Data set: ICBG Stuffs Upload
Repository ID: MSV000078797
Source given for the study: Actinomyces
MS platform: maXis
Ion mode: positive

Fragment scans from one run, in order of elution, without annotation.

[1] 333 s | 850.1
810.0	30
809.0	31
809.0	31
808.0	100
696.0	23
673.2	25
664.1	18
656.0	22
656.0	21
567.1	22
567.0	24
564.0	19
524.0	19
440.0	28
431.2	24
411.9	18
408.2	26
304.9	18
228.9	20
194.0	22
174.0	22
67.9	25

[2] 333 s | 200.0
179.0	30
177.0	25
175.0	53
160.2	24
159.0	83
158.0	24
157.0	100
152.9	30
142.0	24
141.0	41
140.8	30
140.1	24
139.9	23
128.0	29
123.0	28
120.9	32
115.0	25
89.2	28
82.5	22
77.6	28
73.8	25
50.9	25

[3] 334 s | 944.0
944.1	38
944.0	100
934.3	41
824.6	46
823.7	34
818.3	47
801.0	19
764.9	49
752.9	25
749.0	26
748.7	29
746.4	25
702.2	24
701.0	25
688.7	27
682.6	27
661.9	29
651.0	25
621.7	44
428.2	46
175.0	37
158.1	32

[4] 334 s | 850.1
811.0	22
809.3	22
809.2	22
809.0	36
808.1	23
808.0	100
769.1	24
768.3	21
699.4	27
676.0	31
595.1	23
567.0	25
544.0	22
501.0	23
481.0	21
451.9	22
373.2	24
329.0	32
320.9	21
318.2	23
238.9	20
152.6	23

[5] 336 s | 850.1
810.0	22
808.0	100
725.9	27
676.0	31
676.0	21
656.1	21
638.8	25
609.8	21
564.0	31
549.6	27
544.0	21
522.7	23
472.0	26
431.2	25
414.8	25
349.0	24
318.0	23
276.9	20
246.9	24
209.6	25
135.0	21
107.0	22

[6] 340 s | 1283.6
1283.6	100
1071.0	43
954.4	38
875.4	28
859.4	30
856.3	36
855.3	30
829.3	28
493.9	30
475.2	35
432.1	54
431.1	64
408.9	31
394.1	52
364.1	28
351.1	30
335.6	39
322.1	38
312.2	39
203.1	36
183.1	31
181.1	39

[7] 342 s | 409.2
409.2	100
363.1	5
363.1	6
352.0	6
345.1	6
342.9	5
332.8	6
330.6	9
325.9	7
316.9	6
314.9	6
309.1	5
289.1	8
233.6	6
209.1	6
200.9	9
186.0	6
150.6	5
143.9	6
121.1	6
112.1	6
48.1	6

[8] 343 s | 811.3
758.4	5
720.8	4
677.7	4
611.4	4
551.5	4
546.8	3
484.4	3
430.3	4
427.1	20
426.1	33
425.1	100
410.2	4
383.9	4
320.2	4
306.6	4
245.8	4
228.9	4
199.9	4
135.0	4
128.7	4
92.8	3
83.1	3

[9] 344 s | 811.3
801.8	6
710.5	5
586.7	5
453.8	5
428.1	8
427.1	10
426.1	39
426.1	5
425.1	100
420.2	6
417.6	5
388.2	7
383.2	6
353.9	6
340.6	5
311.2	5
267.5	5
213.3	5
154.7	5
154.1	6
135.2	5
111.1	5

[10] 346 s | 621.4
621.4	100
621.3	13
611.3	14
580.3	19
564.8	12
543.3	21
531.5	13
516.6	13
447.6	13
438.8	14
431.9	12
409.2	14
409.2	31
395.8	14
271.1	13
203.1	12
199.0	13
191.1	12
158.1	19
144.1	14
133.1	19
113.0	13

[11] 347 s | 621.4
621.4	100
618.4	13
589.1	14
505.3	13
499.2	14
428.9	15
409.1	18
380.2	15
376.2	13
291.1	15
281.8	17
261.1	13
243.2	13
241.0	15
219.0	14
205.1	14
180.1	17
173.6	15
144.1	14
116.6	15
109.1	16
82.4	13

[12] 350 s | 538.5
454.9	22
454.0	26
413.9	22
404.5	24
395.5	100
386.5	27
350.0	22
348.5	48
339.5	26
330.5	26
328.9	24
328.5	24
322.1	26
320.9	22
320.5	24
235.7	27
195.1	28
169.0	22
168.5	25
145.2	27
144.1	32
95.0	22

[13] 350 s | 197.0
194.9	25
193.0	28
177.0	26
176.9	22
175.3	11
175.0	23
175.0	57
171.0	22
170.4	20
165.0	30
159.0	32
158.0	17
157.0	100
141.0	27
139.0	89
134.9	33
122.9	28
121.0	21
110.8	3
96.0	23
49.2	28

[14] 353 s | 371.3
359.3	46
354.9	27
346.9	21
339.2	18
318.9	34
306.9	27
288.0	32
284.9	34
269.3	26
268.3	100
255.0	27
249.5	37
240.9	20
229.5	18
226.9	21
211.2	38
193.1	33
169.1	38
164.1	28
121.9	33
64.2	27
46.8	29

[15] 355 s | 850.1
818.8	16
808.0	100
787.6	20
782.2	20
749.6	24
691.8	20
685.6	20
676.7	19
672.0	18
565.3	20
564.0	20
524.0	20
461.0	16
450.3	22
384.8	16
342.9	16
312.9	17
288.3	19
239.1	21
195.7	20
168.7	17
127.0	16

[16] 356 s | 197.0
194.9	20
184.9	39
177.0	66
176.0	5
175.0	38
175.0	100
169.1	33
159.0	29
157.0	59
141.0	36
140.0	29
139.0	43
136.6	22
125.0	27
121.0	47
120.9	55
107.0	33
98.4	33
63.2	29
56.2	8

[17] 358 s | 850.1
824.5	21
810.0	24
809.0	26
808.1	27
808.0	100
770.7	22
696.0	24
690.6	29
676.1	22
654.7	28
565.0	21
523.9	24
412.0	22
360.0	24
321.0	24
303.0	29
288.0	22
252.2	22
243.9	22
222.1	32
159.1	30
135.0	26

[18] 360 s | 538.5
525.8	75
442.5	100
411.9	78
395.5	85
363.0	78
344.2	85
341.9	73
339.5	86
339.1	80
329.5	81
309.2	92
292.9	81
292.5	69
250.9	76
221.1	76
195.0	68
165.1	88
149.9	71
149.1	73
123.0	95
121.0	73
103.1	76

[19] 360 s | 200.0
177.0	31
176.0	39
175.0	35
171.0	37
166.0	47
160.0	35
159.0	47
157.0	47
157.0	100
141.0	83
139.1	40
139.0	57
134.9	29
123.0	35
121.0	40
102.0	31
98.8	38
73.2	40
69.5	29
68.3	44
48.6	36
45.4	29

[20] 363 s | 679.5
679.4	100
677.5	18
676.4	21
587.1	29
581.0	27
531.3	19
494.9	19
438.8	24
437.2	25
384.8	24
377.3	22
359.7	25
355.2	24
349.2	18
336.1	31
320.1	24
256.0	18
245.1	18
163.1	21
148.4	31
139.0	28
111.1	34

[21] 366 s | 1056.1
984.6	100
944.0	100
930.7	35
907.0	40
899.7	47
877.6	41
874.7	30
873.8	32
869.6	36
862.5	31
842.1	49
764.3	34
615.6	47
524.3	40
510.8	30
452.9	47
370.9	56
325.1	36
316.1	46
189.1	31
87.9	46
84.1	53

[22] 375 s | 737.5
737.6	29
737.5	100
732.5	48
731.2	31
697.0	34
685.4	37
674.5	36
595.5	31
586.8	36
568.8	33
563.8	35
544.8	47
476.8	45
413.8	35
391.2	51
377.2	28
372.9	38
359.1	28
328.2	32
259.1	30
239.2	36
220.9	30

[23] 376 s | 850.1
810.6	25
809.0	23
809.0	27
808.0	100
799.5	23
784.8	34
524.8	24
430.9	31
430.8	23
419.6	28
418.9	25
412.9	23
361.2	21
356.9	26
341.7	24
337.1	23
331.2	26
328.0	25
325.9	32
299.0	25
167.9	28
71.9	23

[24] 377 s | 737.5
737.6	21
737.5	100
737.1	24
715.4	23
715.4	18
713.4	19
699.1	31
627.7	19
619.7	20
572.8	21
560.7	30
552.2	25
503.2	19
488.7	23
463.8	25
379.1	23
357.2	21
357.2	25
354.9	24
324.9	19
310.1	30
306.2	25

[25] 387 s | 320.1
320.1	100
316.9	11
306.1	19
305.1	31
304.1	17
296.9	16
276.1	34
270.7	20
263.1	15
263.0	13
261.1	12
260.9	13
260.1	17
252.9	20
252.4	14
221.1	25
219.1	15
211.1	17
207.1	12
193.1	16
185.5	11
140.0	22

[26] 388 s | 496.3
496.3	40
480.4	24
478.3	29
428.8	30
378.9	24
356.8	32
354.1	40
324.1	25
322.9	23
318.9	33
313.3	24
293.2	28
284.3	27
198.3	44
185.1	29
184.1	100
171.9	37
135.1	36
104.1	34
99.0	37
81.3	43
49.0	31

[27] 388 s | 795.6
795.7	22
795.5	100
774.2	23
747.4	32
710.4	20
682.6	27
668.5	23
634.8	22
627.4	20
621.0	24
594.8	19
579.2	22
578.4	28
556.8	32
538.7	20
515.3	24
459.2	26
412.8	25
370.9	25
335.1	30
322.1	25
255.0	20

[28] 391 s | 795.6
795.5	100
793.1	19
756.9	20
726.3	35
681.2	43
661.4	26
636.4	19
616.4	27
612.4	22
558.2	22
526.8	18
516.8	18
482.8	22
480.8	34
470.7	26
461.9	33
453.2	33
347.1	27
330.2	16
298.9	16
281.4	22
184.1	28

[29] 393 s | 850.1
810.0	31
808.0	100
789.2	24
787.0	20
714.9	24
676.1	19
676.0	30
604.8	19
586.2	20
568.1	20
564.0	20
542.8	25
524.0	23
510.8	25
504.5	21
503.3	21
451.9	23
367.0	25
295.7	26
238.0	22
192.9	27
51.8	25

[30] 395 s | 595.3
595.4	23
595.2	100
592.9	23
534.9	21
454.9	24
425.0	29
416.9	25
414.7	25
407.2	23
388.8	28
360.7	20
342.9	22
333.1	23
324.8	30
321.2	20
316.9	20
312.0	31
261.3	29
260.4	23
194.1	31
176.1	28
125.1	21

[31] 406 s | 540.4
540.3	18
538.3	20
442.5	20
416.8	21
404.5	23
395.5	19
366.4	19
366.3	23
341.3	18
340.3	100
321.5	30
302.4	23
284.3	46
283.3	61
282.0	21
265.1	21
197.1	21
143.9	20
124.1	25
123.1	35
109.8	21
59.7	24

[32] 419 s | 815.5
815.5	100
729.0	40
692.4	37
637.4	27
589.5	29
583.3	37
576.8	30
539.0	27
536.7	29
507.3	28
486.3	34
454.4	29
434.8	29
413.8	27
385.1	40
382.0	29
326.5	31
260.1	47
240.3	29
133.0	35
133.0	29
66.3	37

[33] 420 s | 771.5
771.6	29
771.5	100
756.2	20
745.2	25
690.8	29
686.4	27
638.4	20
620.8	23
566.8	27
503.3	29
461.6	32
450.8	20
447.3	21
418.4	24
398.9	19
362.9	26
304.9	20
204.6	25
169.9	20
155.1	21
135.0	23
111.0	26

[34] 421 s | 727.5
727.6	17
727.5	100
707.5	17
681.7	20
642.4	17
573.8	27
552.8	24
500.6	23
411.2	17
386.2	22
365.2	16
354.9	28
337.2	23
303.1	20
293.1	16
290.2	19
271.1	19
228.1	21
200.1	17
137.1	18
132.2	28
103.1	16

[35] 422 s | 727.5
727.5	100
625.9	11
617.2	14
596.4	12
578.2	11
447.2	16
395.1	12
391.2	11
359.1	13
357.1	10
354.4	11
301.2	14
287.1	13
271.2	11
261.2	12
237.1	16
213.1	11
197.2	11
172.1	10
159.0	13
114.4	11
108.0	11

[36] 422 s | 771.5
771.5	100
753.5	67
702.2	46
659.6	52
651.8	52
649.2	43
545.3	47
544.5	42
519.0	54
474.8	47
451.1	56
389.2	48
375.2	46
362.9	63
337.1	44
331.2	52
234.0	43
228.0	43
227.0	81
211.1	61
157.3	53
88.7	67

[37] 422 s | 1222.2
1219.8	16
1218.8	16
1086.5	18
938.7	19
788.0	31
677.5	19
669.8	19
546.9	14
347.7	17
304.0	15
303.2	21
302.1	42
301.1	100
299.2	20
299.2	15
298.7	25
277.1	14
243.9	17
190.5	19
87.0	20
62.5	18
58.0	16

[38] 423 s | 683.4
683.4	100
680.5	52
680.4	28
618.8	29
590.4	31
578.5	31
568.7	32
557.3	29
527.7	37
507.3	29
480.8	29
429.1	31
406.8	28
330.9	34
306.2	29
271.2	39
215.1	39
205.0	28
186.1	37
184.1	37
165.1	29
143.1	34

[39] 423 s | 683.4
683.6	12
683.5	13
683.4	100
612.1	12
568.8	11
565.4	10
423.2	11
419.2	11
403.3	12
362.7	12
347.2	11
274.2	12
271.1	12
257.0	11
239.1	10
230.1	11
223.4	11
221.1	12
199.1	15
183.1	13
119.2	14
74.7	11

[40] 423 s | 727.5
727.5	100
725.4	18
694.0	17
685.4	20
682.7	20
671.4	21
657.8	30
628.3	26
595.3	18
580.0	17
555.4	18
485.7	18
474.0	18
473.4	18
464.5	21
451.8	17
427.1	18
426.2	20
315.2	21
220.2	17
155.1	19
48.1	30

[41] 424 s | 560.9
529.8	78
463.2	64
406.3	78
392.9	80
375.8	62
357.1	67
352.9	76
328.9	73
321.2	76
301.0	64
281.1	64
280.1	100
277.2	89
277.1	80
275.2	82
262.2	89
225.9	78
222.9	62
220.9	75
159.0	62
133.6	85
83.9	62

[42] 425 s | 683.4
683.5	21
683.4	100
680.4	19
669.6	19
661.1	33
646.8	20
620.8	20
454.8	35
449.8	23
435.2	19
419.2	26
345.9	21
343.1	19
236.1	24
225.1	28
222.9	19
207.6	20
185.1	25
140.1	22
121.1	19
110.4	24
101.1	25

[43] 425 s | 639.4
639.4	100
636.4	11
632.1	12
631.1	12
607.4	9
569.5	9
553.4	11
494.8	9
460.8	9
459.8	11
357.3	11
337.3	11
333.2	11
320.2	11
276.1	12
274.1	11
200.1	10
184.1	9
171.1	9
155.1	11
116.1	9
70.2	9

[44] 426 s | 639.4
639.4	100
639.3	22
639.1	26
637.3	23
636.4	21
633.2	23
567.3	23
523.6	24
460.8	24
368.7	20
349.2	22
335.2	20
301.2	24
288.2	22
250.1	22
203.1	29
199.1	23
199.1	20
171.1	43
133.8	21
103.6	23
76.3	34

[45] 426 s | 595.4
595.5	8
595.4	100
541.0	8
539.3	8
528.1	7
457.4	8
398.8	10
389.2	8
389.2	7
382.0	8
351.3	7
331.2	7
294.9	11
291.2	9
246.1	8
243.1	9
228.8	9
159.8	7
155.1	8
140.1	8
133.0	9
127.0	8

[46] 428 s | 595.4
595.4	100
583.0	13
528.5	11
519.3	11
509.3	11
496.8	10
461.8	11
460.8	10
434.9	16
414.8	10
355.3	9
317.2	10
289.0	11
287.1	10
241.2	10
232.1	13
216.1	11
213.1	11
171.1	10
163.1	13
145.2	15
56.3	11

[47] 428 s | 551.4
551.4	100
549.4	19
518.3	17
479.3	19
466.3	17
409.3	18
373.6	18
321.9	20
298.4	21
251.9	23
251.1	24
237.1	20
235.2	18
229.1	23
220.2	19
218.1	18
200.1	22
171.1	30
156.1	20
111.0	19
97.1	28
95.0	21

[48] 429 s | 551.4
551.4	100
530.7	13
465.3	18
440.8	12
430.9	11
409.8	11
244.1	11
243.1	18
227.0	11
215.1	15
199.1	18
198.6	13
188.1	12
165.2	11
161.0	11
159.0	12
156.1	20
141.1	11
139.6	11
130.3	11
119.4	13
111.0	12

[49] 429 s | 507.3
507.3	100
505.3	13
505.3	14
489.3	15
422.2	14
421.2	22
404.2	18
392.9	20
389.2	13
382.2	15
371.2	12
302.9	12
253.7	12
253.2	17
243.1	15
236.9	19
201.1	17
198.0	15
184.1	18
173.0	12
155.1	36
137.7	14

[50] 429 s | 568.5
565.3	43
565.3	31
565.3	35
499.2	28
481.0	27
438.8	25
381.2	27
370.4	29
368.4	90
341.2	24
333.0	28
311.3	100
305.7	28
285.0	27
259.1	24
228.0	24
227.0	30
186.6	36
124.1	28
123.1	31
123.0	29
47.8	30

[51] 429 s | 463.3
463.3	100
428.2	20
401.3	23
397.9	16
365.1	16
363.2	19
347.1	17
343.2	16
327.2	18
306.1	22
299.0	19
249.2	17
222.3	27
203.1	19
190.9	19
186.1	24
177.1	22
167.1	22
155.1	17
134.1	23
126.9	17
90.2	18

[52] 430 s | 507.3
507.4	7
507.3	100
505.4	7
505.3	10
445.4	7
422.2	7
421.2	17
371.2	7
305.2	7
287.1	7
259.1	8
203.0	7
200.1	8
198.8	7
195.8	8
174.0	7
170.1	7
147.0	8
142.1	9
112.1	7
95.1	8
72.1	7

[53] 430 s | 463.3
463.4	7
463.3	100
461.2	7
401.3	7
392.2	8
382.4	7
377.2	12
336.2	12
289.5	9
275.2	7
224.0	7
202.1	7
201.1	8
196.0	8
178.1	7
170.1	8
166.4	8
155.1	7
127.0	9
119.1	8
111.0	8
85.8	7

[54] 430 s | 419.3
419.3	23
419.3	100
417.3	12
371.2	15
352.2	16
342.9	11
335.8	16
330.4	11
321.1	16
301.2	13
293.1	11
280.2	15
279.2	12
262.9	12
243.1	11
240.9	11
214.9	12
191.1	10
179.1	11
160.1	13
156.1	13
154.3	16

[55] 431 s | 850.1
808.0	100
788.0	17
737.6	19
737.2	16
698.7	16
676.0	18
670.7	16
660.2	20
639.7	18
584.0	17
569.7	16
544.0	30
509.8	18
490.8	17
472.0	17
425.0	20
402.9	17
399.6	19
359.3	17
325.2	17
268.4	20
239.0	19

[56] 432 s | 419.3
419.3	6
419.3	100
405.3	4
388.9	4
358.2	4
333.2	11
321.8	5
296.1	6
294.1	5
293.1	7
289.1	5
286.9	5
278.5	6
265.1	5
165.1	5
165.0	4
155.1	4
155.1	4
142.1	5
127.0	5
112.3	4
112.1	5

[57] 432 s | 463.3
463.4	9
463.3	100
461.3	8
419.2	8
391.2	12
379.2	9
378.2	8
341.5	8
334.5	8
298.3	10
295.2	9
279.1	7
267.1	9
248.3	8
245.1	10
215.1	7
193.1	8
188.1	7
177.1	9
135.1	7
127.0	8
111.0	7

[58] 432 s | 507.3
507.4	22
507.3	100
505.3	17
467.3	20
381.2	18
366.8	17
354.5	18
339.1	16
323.1	21
322.9	19
297.3	17
291.2	16
284.9	16
284.9	16
251.0	18
182.1	16
174.1	20
145.3	16
139.1	19
111.0	19
85.3	16
76.1	22

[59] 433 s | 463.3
463.3	100
463.2	23
463.1	14
457.2	17
456.1	19
438.2	15
419.2	17
399.2	14
378.2	19
377.2	17
371.8	20
365.1	14
337.2	23
337.1	15
336.5	15
293.2	15
287.1	14
275.2	15
233.0	14
209.2	13
182.0	18
156.1	21

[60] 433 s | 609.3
609.3	100
607.4	16
606.4	13
529.8	13
494.8	18
429.2	13
379.2	15
371.2	17
309.1	14
305.2	13
301.1	16
285.0	13
278.2	19
275.0	13
271.0	16
267.2	19
265.0	18
248.1	26
142.1	15
135.0	12
133.1	13
94.7	15

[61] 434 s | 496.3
496.3	100
496.2	30
476.3	18
463.8	38
389.7	10
386.0	13
384.9	19
341.2	29
274.3	32
272.8	37
229.0	27
227.0	17
226.9	28
220.9	37
183.1	18
179.0	15
159.0	64
153.1	26
103.4	22
91.0	27

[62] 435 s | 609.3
609.3	100
609.2	23
607.3	18
606.4	27
589.4	28
565.4	24
560.1	16
559.0	23
551.4	25
504.5	53
492.8	27
406.2	18
396.2	17
395.3	20
357.6	15
289.1	20
243.9	23
222.6	25
186.1	30
184.1	27
175.6	24
97.1	22

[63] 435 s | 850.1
832.2	33
810.1	31
808.0	100
712.4	34
647.1	31
572.3	40
523.9	52
442.0	36
437.2	34
398.9	46
382.5	41
373.2	34
332.9	34
313.3	36
288.9	44
283.0	35
278.1	31
262.9	31
246.9	39
226.9	31
203.9	42
159.0	36
